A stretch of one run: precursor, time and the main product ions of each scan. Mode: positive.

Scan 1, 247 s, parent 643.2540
135.042	32
140.069	48
154.088	26
180.063	76
257.083	27
262.110	24
288.114	25
288.127	35
365.075	32
392.071	32
394.106	33
422.083	100
443.086	25
456.150	25
498.094	48
548.153	24
579.161	51
593.170	28
611.186	39
618.041	28
625.238	30
627.247	29

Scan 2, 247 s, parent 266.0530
111.046	34
168.098	23
179.079	26
192.100	33
197.080	23
197.101	23
206.148	28
210.114	25
221.081	51
222.076	52
223.112	27
224.166	71
226.087	26
233.046	24
237.078	48
239.093	27
248.083	48
248.095	100
249.077	72
249.100	29
250.045	39
250.079	55

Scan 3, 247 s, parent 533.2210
109.062	14
135.044	28
149.057	11
151.020	17
154.088	17
180.069	13
193.051	14
262.106	28
288.122	15
293.078	11
309.079	26
323.079	12
329.065	13
346.093	11
351.082	33
384.109	21
385.100	11
435.072	36
436.139	12
442.153	13
515.144	11
533.217	100

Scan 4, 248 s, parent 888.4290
86.096	41
109.066	59
135.046	88
140.071	38
154.085	69
180.064	59
262.104	100
274.106	33
288.124	90
323.093	34
357.127	33
409.140	37
439.105	51
470.123	38
516.193	33
560.213	33
674.223	39
691.248	31
702.192	30
708.211	31
738.196	33
852.238	45

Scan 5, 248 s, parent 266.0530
105.067	18
111.044	40
149.058	21
196.087	19
197.083	20
205.049	29
207.021	18
207.126	21
221.082	30
222.052	18
224.164	48
233.044	100
237.063	34
237.076	80
242.118	40
247.059	19
248.075	25
248.094	42
249.073	58
250.044	50
251.022	24
266.056	18

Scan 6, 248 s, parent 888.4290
109.065	48
135.043	46
154.089	69
180.059	57
222.076	22
245.073	23
257.083	26
262.108	92
288.124	100
319.093	21
321.165	25
351.127	24
354.103	28
396.126	21
475.135	26
638.210	25
682.188	27
682.308	42
690.358	22
720.168	23
742.233	25
853.293	28

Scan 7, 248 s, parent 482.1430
183.149	6
294.074	7
302.080	6
304.097	7
320.090	5
330.075	8
334.107	15
348.090	9
352.113	6
362.102	13
376.080	12
380.113	4
390.097	27
391.099	7
400.082	13
408.108	100
409.110	30
410.114	4
432.107	21
433.110	7
450.117	6
482.142	13

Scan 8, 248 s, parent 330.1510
93.072	13
147.118	27
174.090	13
182.156	16
206.153	15
216.102	14
224.165	100
225.165	21
228.157	15
242.173	50
245.002	16
246.150	12
254.174	13
265.118	23
266.173	66
270.172	38
288.181	60
289.184	12
305.027	29
312.180	21
314.080	13
315.087	20

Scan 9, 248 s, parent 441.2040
95.046	2
180.066	2
203.068	4
219.100	10
252.120	2
263.090	3
270.078	2
281.094	4
321.217	50
322.219	13
323.223	3
351.174	100
352.176	26
353.186	38
354.186	5
354.201	4
355.185	3
361.188	2
394.217	5
423.190	2
424.199	2
425.173	2

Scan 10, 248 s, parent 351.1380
180.060	22
203.034	24
208.065	29
222.097	23
231.028	54
251.064	25
253.102	33
259.022	100
276.159	20
281.094	42
287.022	41
308.137	20
319.045	31
321.056	20
322.068	34
323.091	25
324.091	22
333.182	21
334.121	31
336.088	19
337.061	25
337.089	22

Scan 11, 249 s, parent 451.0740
95.048	7
120.079	18
196.111	7
214.117	18
224.107	40
242.118	100
260.125	19
261.132	7
282.077	9
320.085	8
340.080	7
351.180	11
389.193	10
391.060	7
407.193	26
408.200	11
410.088	7
417.180	24
435.065	8
435.197	28
436.140	7
436.202	9

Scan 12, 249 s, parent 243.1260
172.099	5
187.123	100
188.126	13
200.131	4
201.138	3
215.152	4
228.161	13
229.164	3

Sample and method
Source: Lecanicillium psalliotae
MS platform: Xevo TQ MS
Study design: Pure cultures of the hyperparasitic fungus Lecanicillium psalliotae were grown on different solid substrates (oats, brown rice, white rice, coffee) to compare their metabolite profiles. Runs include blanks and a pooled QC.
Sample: strain: H35; medium: brown rice
Project: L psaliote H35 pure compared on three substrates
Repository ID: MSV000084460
